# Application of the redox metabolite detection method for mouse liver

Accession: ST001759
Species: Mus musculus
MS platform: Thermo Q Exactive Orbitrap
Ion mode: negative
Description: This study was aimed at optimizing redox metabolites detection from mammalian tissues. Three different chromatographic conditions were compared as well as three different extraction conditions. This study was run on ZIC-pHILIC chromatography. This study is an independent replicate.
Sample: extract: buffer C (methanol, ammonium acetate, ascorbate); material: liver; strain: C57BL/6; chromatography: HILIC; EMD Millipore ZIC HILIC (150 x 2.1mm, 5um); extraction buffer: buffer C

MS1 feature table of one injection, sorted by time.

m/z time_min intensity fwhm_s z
122.968 7.12 8.3e4 87 -
154.947 7.12 5.6e4 59 -
107.050 7.12 2.8e4 59 -
184.961 7.12 2.4e4 17 -
122.086 7.14 6.6e4 17 -
244.906 7.14 4.9e4 32 -
225.099 7.14 2.6e4 14 -
304.067 7.14 2.3e4 21 -
244.985 7.14 2.2e4 15 -
188.939 7.17 1.0e5 74 -
206.950 7.17 7.0e4 63 -
159.030 7.17 5.1e4 21 -
92.025 7.17 2.8e4 39 -
173.958 7.17 2.5e4 9 -
116.035 7.17 2.2e4 18 -
320.896 7.19 2.7e4 18 -
282.084 7.19 2.0e5 19 1
204.913 7.19 7.2e4 68 -
145.123 7.19 3.8e4 86 -
274.130 7.19 3.7e4 12 -
219.099 7.19 3.7e4 32 -
807.139 7.19 3.4e4 15 -
255.089 7.21 2.6e4 17 -
172.958 7.22 1.7e5 62 -
222.915 7.22 5.1e4 29 -
294.904 7.22 2.8e4 28 -
221.182 7.22 2.6e4 6 -
87.131 7.22 2.6e4 17 -
87.129 7.22 2.2e4 14 -
254.698 7.24 1.4e5 16 3
130.015 7.24 6.0e4 24 -
828.118 7.24 3.9e4 18 1
100.040 7.24 3.2e4 18 -
410.564 7.27 1.1e5 15 2
806.137 7.27 1.1e5 18 -
302.055 7.27 5.6e4 18 -
169.087 7.27 4.9e4 114 -
105.056 7.27 2.3e4 23 -
394.965 7.29 2.8e4 5 -
306.058 7.29 2.5e4 3 -
330.047 7.29 9.0e4 3 -
267.073 7.29 8.9e4 3 -
140.978 7.29 8.1e4 86 -
255.110 7.29 6.1e4 27 -
332.063 7.29 5.9e4 2 -
187.073 7.29 4.8e4 5 -
455.097 7.29 4.0e4 8 -
344.036 7.29 3.6e4 11 -
201.113 7.29 2.5e4 38 -
141.056 7.29 2.2e4 27 -
253.372 7.29 2.2e4 11 -
88.004 7.32 1.5e5 51 -
822.139 7.32 4.4e4 17 -
149.010 7.32 3.3e4 17 -
144.030 7.32 2.3e4 20 -
162.041 7.34 4.0e4 26 -
145.062 7.34 2.7e4 23 -
116.935 7.34 2.3e4 9 -
254.034 7.36 2.7e4 27 -
179.056 7.37 1.1e5 23 -
115.059 7.37 5.6e4 18 -
149.046 7.37 5.1e4 21 -
170.997 7.37 5.1e4 24 -
153.028 7.37 2.6e4 14 -
228.013 7.37 2.3e4 23 -
86.025 7.37 2.3e4 35 -
306.058 7.39 3.5e4 5 -
394.966 7.39 3.0e4 3 -
267.109 7.39 7.6e4 12 -
164.058 7.39 6.8e4 18 -
332.063 7.39 4.2e4 5 -
193.072 7.39 2.6e4 26 -
630.062 7.39 2.6e4 12 -
136.975 7.39 2.6e4 23 -
93.019 7.39 2.4e4 6 -
265.074 7.41 2.2e4 9 -
88.040 7.42 1.9e5 20 -
587.100 7.42 1.3e5 14 1
608.079 7.42 8.2e4 13 1
120.070 7.42 4.7e4 17 -
240.110 7.42 3.5e4 15 -
127.999 7.42 3.1e4 41 -
107.934 7.42 2.6e4 32 -
171.030 7.42 2.6e4 23 -
451.042 7.44 1.0e5 14 1
202.049 7.44 1.8e5 20 -
134.047 7.44 1.6e5 21 -
131.046 7.44 6.3e4 15 -
166.041 7.44 3.5e4 72 -
284.072 7.47 1.8e5 17 -
242.041 7.47 9.5e4 15 -
300.040 7.47 8.2e4 48 1
345.043 7.47 3.7e4 16 -
168.078 7.47 3.7e4 17 -
163.040 7.47 3.5e4 35 -
351.075 7.47 3.4e4 14 -
475.096 7.47 2.7e4 12 -
420.145 7.47 2.2e4 5 -
405.105 7.47 2.2e4 9 -
190.094 7.49 1.0e5 18 -
267.073 7.49 6.8e4 4 -
183.986 7.49 2.8e4 11 -
125.061 7.49 2.5e4 54 -
259.130 7.51 2.3e4 13 -
166.054 7.52 2.0e5 78 -
261.062 7.52 1.0e5 30 -
187.109 7.52 4.8e4 18 -
308.013 7.52 4.6e4 18 -
195.051 7.52 3.7e4 47 -
278.088 7.52 2.9e4 9 -
383.123 7.52 2.8e4 10 -
285.073 7.52 2.8e4 15 -
276.932 7.52 2.7e4 3 -
393.092 7.52 2.5e4 11 -
259.046 7.52 2.4e4 12 -
149.061 7.52 2.4e4 35 -
348.006 7.52 2.3e4 19 -
305.051 7.54 1.4e5 17 -
151.997 7.54 4.3e4 17 -
218.023 7.54 2.7e4 20 -
212.075 7.54 2.7e4 30 -
258.015 7.54 2.5e4 9 -
167.852 7.54 2.5e4 11 -
216.099 7.57 1.6e5 20 -
222.915 7.57 4.5e4 6 -
218.031 7.57 3.5e4 44 -
122.033 7.57 3.4e4 158 -
167.037 7.57 2.5e4 8 -
238.081 7.57 2.4e4 5 -
159.103 7.57 2.3e4 11 -
78.919 7.59 8.2e4 9 -
133.014 7.59 4.0e4 35 -
271.949 7.59 3.6e4 17 -
169.850 7.59 2.5e4 12 -
165.997 7.59 2.2e4 6 -
130.015 7.62 2.1e5 32 -
416.143 7.62 1.1e5 33 -
254.933 7.62 5.2e4 14 -
93.001 7.62 3.9e4 107 -
175.072 7.62 3.6e4 30 -
252.935 7.64 4.8e4 12 -
213.017 7.64 2.9e4 15 -
141.067 7.64 2.5e4 15 -
299.064 7.67 4.2e4 18 -
223.077 7.67 2.3e4 6 -
381.031 7.67 2.2e4 6 -
78.919 7.70 7.9e4 15 -
220.083 7.70 2.8e4 6 -
140.919 7.70 2.7e4 18 -
142.917 7.70 2.7e4 18 -
141.020 7.70 2.4e4 20 -
287.052 7.71 3.8e4 17 -
80.917 7.72 9.7e4 23 -
165.906 7.72 4.4e4 47 -
248.002 7.72 4.1e4 15 -
125.900 7.72 4.1e4 26 -
185.007 7.72 3.8e4 15 -
167.013 7.72 3.7e4 12 -
149.995 7.72 3.2e4 14 -
160.062 7.72 3.0e4 62 -
176.818 7.72 2.5e4 11 -
380.047 7.72 2.3e4 12 -
246.947 7.72 2.2e4 14 -
174.013 7.77 6.3e4 39 -
159.078 7.77 4.0e4 11 -
178.815 7.77 3.9e4 12 -
377.035 7.77 3.4e4 6 -
144.067 7.77 2.9e4 23 -
319.030 7.77 2.8e4 14 -
223.134 7.77 2.8e4 9 -
163.908 7.80 9.4e4 45 -
246.962 7.80 4.8e4 9 -
362.987 7.80 3.5e4 14 -
193.072 7.80 2.8e4 27 -
199.134 7.80 2.8e4 20 -
265.164 7.80 2.7e4 5 -
111.045 7.80 2.5e4 17 -
580.176 7.80 2.3e4 17 -
344.977 7.80 2.3e4 11 -
142.051 7.80 2.2e4 32 -
350.043 7.80 2.2e4 20 -
357.032 7.82 1.5e5 15 -
330.131 7.82 9.6e4 13 1
169.025 7.82 6.2e4 21 -
124.015 7.82 4.2e4 14 -
221.182 7.82 3.3e4 17 -
354.039 7.82 3.0e4 11 -
251.999 7.82 2.7e4 15 -
410.994 7.82 2.6e4 11 -
255.822 7.82 2.6e4 10 -
362.054 7.82 2.4e4 13 -
369.099 7.84 5.0e4 12 -
348.088 7.84 3.1e4 9 -
222.098 7.85 1.1e5 21 -
288.145 7.85 7.3e4 12 -
167.028 7.85 6.5e4 17 -
360.052 7.85 3.3e4 18 -
157.051 7.85 2.5e4 14 -
353.036 7.87 1.9e5 18 -
224.980 7.87 1.7e5 17 -
168.018 7.87 1.6e5 18 -
349.039 7.87 1.4e5 20 -
96.977 7.87 1.0e5 23 -
134.895 7.87 1.0e5 21 -
226.977 7.87 6.4e4 15 -
116.080 7.87 3.6e4 23 -
362.042 7.87 3.2e4 10 -
205.083 7.87 2.8e4 32 -
96.009 7.87 2.5e4 26 -
369.012 7.87 2.4e4 9 -
306.052 7.90 1.5e5 10 -
363.038 7.90 8.8e4 12 -
255.364 7.90 5.9e4 9 -
266.999 7.90 5.7e4 21 -
351.074 7.90 5.2e4 10 -
127.077 7.90 4.6e4 183 -
127.040 7.90 2.9e4 50 -
381.049 7.90 2.8e4 7 -
74.962 7.90 2.6e4 14 -
315.525 7.90 2.5e4 6 -
136.892 7.90 2.3e4 16 -
359.049 7.92 2.0e5 21 -
334.047 7.92 1.7e5 8 -
373.063 7.92 3.8e4 22 -
337.059 7.92 2.1e5 10 1
132.868 7.92 1.9e5 30 -
220.984 7.92 1.4e5 18 -
167.014 7.92 6.3e4 10 -
377.059 7.92 4.6e4 19 -
336.063 7.92 3.8e4 12 -
173.082 7.92 3.7e4 56 -
324.130 7.92 2.7e4 8 -
141.056 7.92 2.7e4 7 -
133.066 7.92 2.6e4 29 -
123.056 7.92 2.5e4 60 -
197.808 7.95 1.8e5 26 -
234.697 7.95 8.7e4 10 3
381.543 7.95 7.8e4 9 2
160.842 7.95 5.2e4 16 -
135.035 7.95 3.8e4 6 -
201.052 7.95 3.2e4 10 -
287.125 7.95 2.7e4 7 -
382.551 7.95 2.5e4 16 -
380.065 7.95 2.4e4 7 -
341.019 7.95 2.3e4 7 -
315.023 7.97 9.3e4 12 -
325.041 7.97 3.2e4 16 -
303.058 7.97 1.1e5 12 -
248.700 7.97 7.5e4 11 3
393.535 7.97 4.0e4 10 -
211.001 7.97 2.9e4 13 -
551.142 7.97 2.8e4 12 -
352.549 7.97 2.5e4 12 -
123.009 7.97 2.3e4 9 -
241.094 7.99 3.2e4 21 -
228.000 8.00 1.8e5 36 -
309.046 8.00 1.6e5 13 -
305.081 8.00 1.2e5 12 1
344.036 8.00 1.1e5 12 2
196.075 8.00 1.1e5 13 -
146.082 8.00 9.2e4 16 -
308.067 8.00 6.8e4 12 -
830.104 8.00 6.2e4 15 -
419.092 8.00 5.8e4 12 -
222.981 8.00 4.9e4 21 -
162.839 8.00 4.7e4 23 -
158.119 8.00 3.9e4 13 -
220.147 8.00 3.8e4 26 -
414.540 8.00 3.7e4 12 2
198.072 8.00 2.7e4 15 -
160.098 8.00 2.6e4 10 -
306.027 8.00 2.5e4 6 -
343.052 8.00 2.4e4 15 -
339.074 8.02 4.6e4 12 -
353.090 8.02 3.1e4 19 -
327.057 8.02 2.1e5 18 1
98.967 8.02 1.8e5 23 -
278.057 8.02 1.4e5 12 -
226.012 8.02 1.3e5 29 -
92.928 8.02 1.2e5 18 -
173.093 8.02 1.1e5 17 -
321.044 8.02 6.6e4 15 -
351.055 8.02 6.1e4 10 -
357.068 8.02 5.6e4 10 -
371.067 8.02 4.6e4 59 -
116.035 8.02 3.1e4 36 -
153.092 8.02 3.1e4 32 -
182.010 8.02 3.0e4 48 -
140.035 8.02 2.8e4 14 -
464.991 8.02 2.8e4 3 -
365.054 8.02 2.5e4 13 2
211.134 8.02 2.5e4 9 -
316.981 8.02 2.5e4 14 -
378.098 8.02 2.4e4 14 -
152.884 8.02 2.3e4 6 -
195.811 8.05 1.4e5 26 -
199.805 8.05 9.7e4 24 -
222.999 8.05 5.6e4 10 -
136.863 8.05 5.0e4 32 -
323.060 8.05 4.0e4 11 -
93.018 8.05 3.1e4 12 -
163.113 8.05 3.0e4 23 -
246.057 8.05 2.8e4 11 -
322.083 8.05 2.7e4 14 -
499.031 8.05 2.7e4 6 -
169.098 8.05 2.3e4 11 -
323.079 8.07 7.5e4 15 -
441.073 8.07 7.1e4 12 -
94.925 8.07 8.6e4 17 -
180.991 8.07 8.1e4 15 -
452.119 8.07 5.3e4 14 -
311.062 8.07 4.1e4 12 -
183.103 8.07 3.5e4 122 -
310.067 8.07 3.1e4 12 -
443.070 8.07 2.8e4 9 -
289.037 8.07 2.5e4 8 -
199.134 8.07 2.4e4 13 -
250.947 8.07 2.3e4 9 -
228.009 8.09 4.5e4 16 -
137.034 8.10 7.0e4 15 -
239.004 8.10 6.6e4 13 -
194.986 8.10 5.0e4 14 -
293.049 8.10 4.5e4 12 -
155.072 8.10 3.6e4 141 -
315.057 8.10 3.1e4 18 -
269.014 8.10 3.1e4 13 -
131.071 8.10 2.9e4 93 -
192.989 8.12 1.5e5 17 -
145.008 8.12 5.6e4 9 -
303.002 8.12 5.0e4 12 -
135.025 8.12 4.5e4 11 -
135.026 8.12 3.6e4 6 -
157.012 8.12 3.3e4 20 -
247.047 8.12 3.3e4 14 -
166.023 8.12 2.5e4 38 -
287.039 8.12 2.4e4 12 -
102.056 8.15 1.3e5 26 -
214.996 8.15 1.1e5 17 -
208.935 8.15 3.2e4 35 -
220.008 8.15 2.7e4 9 -
202.973 8.15 2.3e4 11 -
246.047 8.17 1.2e5 14 -
123.902 8.17 1.1e5 59 -
216.993 8.17 4.2e4 18 -
100.040 8.17 3.3e4 77 -
182.988 8.17 3.1e4 18 -
125.900 8.17 3.0e4 11 -
245.007 8.17 2.4e4 12 -
405.097 8.17 2.4e4 23 -
334.992 8.17 2.2e4 17 -
369.104 8.19 2.5e4 14 -
291.036 8.20 6.3e4 14 -
267.025 8.20 5.7e4 13 -
117.056 8.20 2.7e4 24 -
125.061 8.20 2.4e4 39 -
325.095 8.20 2.3e4 15 -
134.047 8.22 1.9e5 32 -
337.042 8.22 8.2e4 21 1
616.047 8.22 4.8e4 11 -
114.031 8.22 3.4e4 15 -
93.019 8.22 3.2e4 12 -
152.035 8.22 2.9e4 45 -
109.041 8.22 2.9e4 23 -
141.056 8.22 2.2e4 20 -
144.006 8.25 8.2e4 20 -
286.038 8.25 5.6e4 9 2
208.010 8.25 4.3e4 11 -
97.004 8.25 3.9e4 14 -
229.000 8.25 2.9e4 8 -
133.066 8.25 2.4e4 20 -
74.994 8.25 2.3e4 27 -
594.063 8.27 1.4e5 12 1
437.026 8.27 1.8e5 12 1
425.569 8.27 1.4e5 13 1
125.900 8.27 3.6e4 12 -
184.961 8.27 2.7e4 29 -
852.152 8.30 9.3e4 11 1
319.031 8.30 6.4e4 10 -
217.048 8.30 4.3e4 20 -
179.019 8.30 3.9e4 11 -
274.130 8.30 3.6e4 12 -
145.022 8.30 3.5e4 15 -
93.019 8.30 3.2e4 15 -
130.051 8.30 2.6e4 18 -
105.056 8.30 2.3e4 26 -
90.971 8.32 1.4e5 147 -
152.535 8.32 7.5e4 15 -
199.001 8.32 5.9e4 15 -
156.943 8.32 5.4e4 17 -
122.968 8.32 4.4e4 15 -
162.960 8.32 4.4e4 17 -
140.978 8.32 4.4e4 17 -
426.071 8.32 4.3e4 15 -
203.054 8.32 4.2e4 14 -
228.932 8.32 4.0e4 18 -
137.967 8.32 4.0e4 35 -
137.905 8.32 2.9e4 15 -
211.134 8.32 2.4e4 15 -
127.003 8.32 2.2e4 23 -
184.968 8.32 2.2e4 8 -
